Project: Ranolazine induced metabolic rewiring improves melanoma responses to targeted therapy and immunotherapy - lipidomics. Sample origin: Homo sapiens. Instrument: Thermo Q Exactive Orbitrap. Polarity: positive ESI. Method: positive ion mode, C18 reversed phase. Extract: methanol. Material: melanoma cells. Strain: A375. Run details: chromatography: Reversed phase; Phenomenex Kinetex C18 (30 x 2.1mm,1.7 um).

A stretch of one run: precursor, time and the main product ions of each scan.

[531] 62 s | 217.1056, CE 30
strong (>30%): 217.1053
medium (5-30%): 111.0442 114.0917 115.9195 118.9303 146.8742 155.0703 173.0809

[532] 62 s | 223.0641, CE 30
strong (>30%): 92.1006 149.0236
medium (5-30%): 92.1055 101.9016

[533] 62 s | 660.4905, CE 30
strong (>30%): 105.0415 222.0221 246.1898 267.7671

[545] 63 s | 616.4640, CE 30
strong (>30%): 89.0602 92.0993 92.1044 116.0068 254.7214 390.1823 602.5078

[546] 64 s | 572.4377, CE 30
strong (>30%): 60.0570 67.0191 89.0602 106.9762 135.1459 226.0736 238.0646 383.8887

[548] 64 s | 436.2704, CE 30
strong (>30%): 74.9478 137.1403 164.9290 177.1891 209.1176 263.2466

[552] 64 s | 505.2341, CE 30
strong (>30%): 59.0613
weak (<5%): 66.0182 116.0467 121.0974 204.9601

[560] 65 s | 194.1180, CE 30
strong (>30%): 194.1177
medium (5-30%): 73.9813 135.0443 176.1061 189.1264

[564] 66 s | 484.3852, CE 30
strong (>30%): 70.0449 89.0606 92.1025 100.8508 133.0857 137.1806 164.8980 273.0067 286.0718 320.7718 364.3611
medium (5-30%): 73.0264 329.0430

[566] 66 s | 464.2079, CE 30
strong (>30%): 59.7746 78.1589 83.5324 85.3395 90.6643 91.0551 129.0060 146.3084 147.0864 236.4335 428.6090

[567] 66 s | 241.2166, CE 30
strong (>30%): 98.9759 116.9865
medium (5-30%): 63.8969 78.0799 78.9000 134.9967 140.0020 158.0131

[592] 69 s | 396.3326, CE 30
strong (>30%): 52.5503 63.3500 65.4319 85.0263 89.0604 93.7886 99.5851 108.8385 119.8131

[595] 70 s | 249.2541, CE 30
strong (>30%): 118.1230 132.1385
weak (<5%): 119.1269

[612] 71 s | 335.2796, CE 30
strong (>30%): 61.0052 89.0604 92.1027 223.1723

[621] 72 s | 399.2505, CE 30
strong (>30%): 57.0708 59.0612 92.1028 217.8962 241.2004

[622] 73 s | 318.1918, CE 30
strong (>30%): 72.1599 93.6212 120.8959 135.3510

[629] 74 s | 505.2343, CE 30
strong (>30%): 59.0613
medium (5-30%): 99.7585 114.9153 128.4131 138.6610 192.3633 274.4377

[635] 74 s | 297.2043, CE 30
strong (>30%): 92.0014 107.0716 114.9291 121.9286 188.9645 199.9929

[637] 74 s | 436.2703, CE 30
strong (>30%): 51.0369 61.0467 81.8944 209.1172 233.9536 244.9135

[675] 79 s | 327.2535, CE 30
strong (>30%): 59.0611 60.9578 98.9848 129.0553 225.2214

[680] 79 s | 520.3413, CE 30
strong (>30%): 184.0730
medium (5-30%): 59.0613 59.9037 62.9088 144.1176 317.8448

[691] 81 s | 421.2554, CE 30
strong (>30%): 59.0613 92.1045 100.0921 156.0309 180.8832 240.1650 286.6828

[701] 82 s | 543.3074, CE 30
strong (>30%): 59.0614
medium (5-30%): 73.9770 141.9998 283.7972 346.0732 404.8882

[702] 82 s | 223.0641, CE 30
strong (>30%): 149.0236
medium (5-30%): 52.9626 59.9851 73.9512 92.1040 92.1261 177.1282

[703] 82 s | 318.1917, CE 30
strong (>30%): 55.0953 67.2069 70.2914 102.5976 105.9300 119.7251 120.8243 203.0499 219.2183

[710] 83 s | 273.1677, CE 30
strong (>30%): 92.1018 162.8858 273.1665
medium (5-30%): 54.0453 59.9473

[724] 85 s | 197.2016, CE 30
strong (>30%): 92.1018 95.0860 137.0966 197.2012
medium (5-30%): 62.8967 67.0556 71.0863 145.9746 165.1634

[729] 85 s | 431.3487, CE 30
strong (>30%): 59.0613
medium (5-30%): 92.1044 114.9286 150.9008

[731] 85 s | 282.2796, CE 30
strong (>30%): 282.2783
medium (5-30%): 50.9898 92.1013 121.1095 171.8316 252.2702 264.2669

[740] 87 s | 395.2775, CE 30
strong (>30%): 395.2757
medium (5-30%): 63.8906 92.1049 122.9247

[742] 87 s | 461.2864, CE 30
strong (>30%): 59.0613 92.1017 453.1305
medium (5-30%): 52.9819 91.8582 270.7098 321.1923 393.1180

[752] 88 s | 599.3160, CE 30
strong (>30%): 59.0613
medium (5-30%): 66.8902 74.9994 92.1039 196.1561 220.8479 221.9960 276.9384

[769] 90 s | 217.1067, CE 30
strong (>30%): 155.0701 217.1055
medium (5-30%): 73.0246 111.0445 173.0813

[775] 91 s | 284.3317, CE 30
strong (>30%): 284.3309
medium (5-30%): 92.1022 94.9651 105.1046

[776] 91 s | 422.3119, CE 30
strong (>30%): 57.9885 59.0614 61.9696 92.0997 92.1049 213.9383 244.8069 281.7108 299.2224 327.2549

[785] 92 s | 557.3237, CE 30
strong (>30%): 59.0614
medium (5-30%): 50.9687 56.0913 56.1982 74.3524 117.5439 140.4550 153.4007 382.5591

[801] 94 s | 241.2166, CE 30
strong (>30%): 98.9759 116.9864
medium (5-30%): 92.1027 109.1015 134.9961 135.1459 140.0020 190.1074 241.2169

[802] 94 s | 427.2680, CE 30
strong (>30%): 59.0614 59.9953 92.1027 138.0281 283.0459

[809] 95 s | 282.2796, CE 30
strong (>30%): 58.9544 68.0334 92.1005 96.0092 112.8729 133.8846 171.9821 282.2787

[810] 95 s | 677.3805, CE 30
strong (>30%): 59.0613
medium (5-30%): 92.1048 126.1612 135.9485 148.8746 404.1861 521.4255 630.2853

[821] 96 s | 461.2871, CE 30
strong (>30%): 59.0614
medium (5-30%): 92.1023 95.0983 306.7715 426.8026

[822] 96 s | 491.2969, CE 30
strong (>30%): 59.0613 92.1029
medium (5-30%): 52.9210 52.9241 54.9049 306.3039

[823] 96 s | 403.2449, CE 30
strong (>30%): 59.0614 92.1021
medium (5-30%): 182.8882 397.8971

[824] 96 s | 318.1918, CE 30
strong (>30%): 53.9311 216.1688 233.2449 283.0497

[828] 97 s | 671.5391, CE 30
strong (>30%): 59.0614
medium (5-30%): 71.9417 92.1055 243.1401 609.3150

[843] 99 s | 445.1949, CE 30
strong (>30%): 59.0614 92.1009 142.9485
medium (5-30%): 50.0329 72.0415 130.0104 196.2272 305.0125

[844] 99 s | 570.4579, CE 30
strong (>30%): 55.9926 89.0603 256.0562 306.2872 401.8293 441.2945 565.4602

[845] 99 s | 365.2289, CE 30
strong (>30%): 59.0613 92.1044 110.9808 182.9870 340.2456 356.2007

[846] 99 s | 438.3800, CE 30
strong (>30%): 82.9632 89.0604 99.1208 154.8088 266.2845

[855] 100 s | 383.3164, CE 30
strong (>30%): 92.1049 93.9326 161.9561 255.9202 352.6625

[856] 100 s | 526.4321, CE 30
strong (>30%): 60.0450 89.0607 92.1057 133.0862 377.1208
